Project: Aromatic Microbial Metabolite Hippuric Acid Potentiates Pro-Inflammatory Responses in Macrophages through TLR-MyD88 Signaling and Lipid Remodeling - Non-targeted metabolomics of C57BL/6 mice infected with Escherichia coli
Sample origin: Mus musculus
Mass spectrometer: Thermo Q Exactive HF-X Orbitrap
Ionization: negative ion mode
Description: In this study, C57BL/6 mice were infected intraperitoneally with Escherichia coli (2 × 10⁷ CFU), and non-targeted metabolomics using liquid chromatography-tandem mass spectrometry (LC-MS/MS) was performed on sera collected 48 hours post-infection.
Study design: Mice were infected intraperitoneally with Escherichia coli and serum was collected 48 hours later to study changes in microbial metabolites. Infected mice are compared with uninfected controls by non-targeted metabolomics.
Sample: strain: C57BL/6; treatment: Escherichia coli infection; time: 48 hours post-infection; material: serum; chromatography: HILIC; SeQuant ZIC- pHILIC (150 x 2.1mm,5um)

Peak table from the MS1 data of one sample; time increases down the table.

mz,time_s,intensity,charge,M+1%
145.979,970,1.1e6,-,-
640.781,970,9.6e5,-,-
908.709,970,5.7e5,-,-
409.855,970,5.2e5,-,-
270.943,970,3.9e5,-,-
146.987,970,3.9e5,-,-
376.870,970,3.7e5,-,-
404.870,970,3.0e5,-,-
162.972,970,2.9e5,-,-
84.991,970,2.8e5,-,-
228.951,970,2.7e5,-,-
416.900,970,2.2e5,-,-
236.919,970,2.1e5,-,-
587.799,971,1.5e6,-,-
461.838,971,9.2e5,-,-
779.732,971,6.4e5,-,-
772.745,971,4.8e5,-,-
100.983,971,4.6e5,-,-
180.958,971,3.0e5,-,-
346.867,971,2.7e5,-,-
138.941,972,4.0e6,-,-
620.785,972,1.3e6,-,-
673.767,972,1.2e6,-,-
409.357,972,5.5e5,-,-
228.942,972,4.6e5,-,-
621.286,972,3.0e5,-,-
375.869,973,4.5e6,-,-
116.960,973,2.0e6,-,-
228.939,973,9.4e5,-,-
726.750,973,8.9e5,-,-
356.375,973,6.3e5,-,-
487.819,973,6.2e5,-,-
454.833,973,4.9e5,-,-
376.371,973,4.8e5,-,-
946.665,973,3.5e5,-,-
613.780,973,2.8e5,-,-
694.265,973,2.5e5,-,-
524.805,973,2.3e5,-,-
182.931,974,4.5e6,-,-
522.807,974,3.2e6,-,-
628.772,974,2.4e6,-,-
567.802,974,1.3e6,-,-
840.701,974,8.7e5,-,-
693.763,974,8.4e5,-,-
302.891,974,7.8e5,-,-
746.746,974,7.6e5,-,-
381.855,974,7.3e5,-,-
832.715,974,4.1e5,-,-
458.833,974,3.6e5,-,-
668.764,974,2.2e5,-,-
562.800,975,1.7e6,-,-
500.825,975,9.6e5,-,-
284.899,975,9.2e5,-,-
734.737,975,8.5e5,-,-
434.837,975,7.9e5,-,-
401.851,975,7.3e5,-,-
595.786,975,5.8e5,-,-
372.878,975,5.3e5,-,-
356.872,975,4.2e5,-,-
648.768,975,3.9e5,-,-
670.764,975,2.7e5,-,-
219.176,976,2.9e6,-,-
363.860,976,1.6e6,1,15
222.924,976,6.4e5,-,-
681.754,976,5.9e5,-,-
469.824,976,5.7e5,-,-
446.824,976,5.1e5,-,-
578.774,976,4.9e5,-,-
575.789,976,4.4e5,-,-
636.759,976,4.0e5,-,-
552.788,976,3.6e5,-,-
394.860,976,3.2e5,-,-
486.816,976,3.0e5,-,-
856.675,976,2.7e5,-,-
787.719,976,2.7e5,-,-
560.798,976,2.6e5,-,-
288.896,977,1.7e6,-,-
472.809,977,1.6e6,-,-
246.904,977,1.5e6,-,-
538.781,977,1.0e6,-,-
383.856,977,9.5e5,-,-
380.852,977,6.4e5,-,-
644.746,977,5.8e5,-,-
516.799,977,4.3e5,-,-
246.910,977,3.8e5,-,-
328.888,977,3.7e5,-,-
442.824,977,3.5e5,-,-
750.711,977,3.4e5,-,-
583.777,977,2.8e5,-,-
474.807,977,2.4e5,-,-
256.918,977,2.1e5,-,-
432.816,979,3.3e6,-,-
434.814,979,5.1e5,-,-
180.932,979,5.0e5,-,-
371.847,979,4.4e5,-,-
409.838,979,3.6e5,-,-
495.806,979,3.2e5,-,-
503.794,979,3.1e5,-,-
603.773,979,3.1e5,-,-
314.880,979,2.9e5,-,-
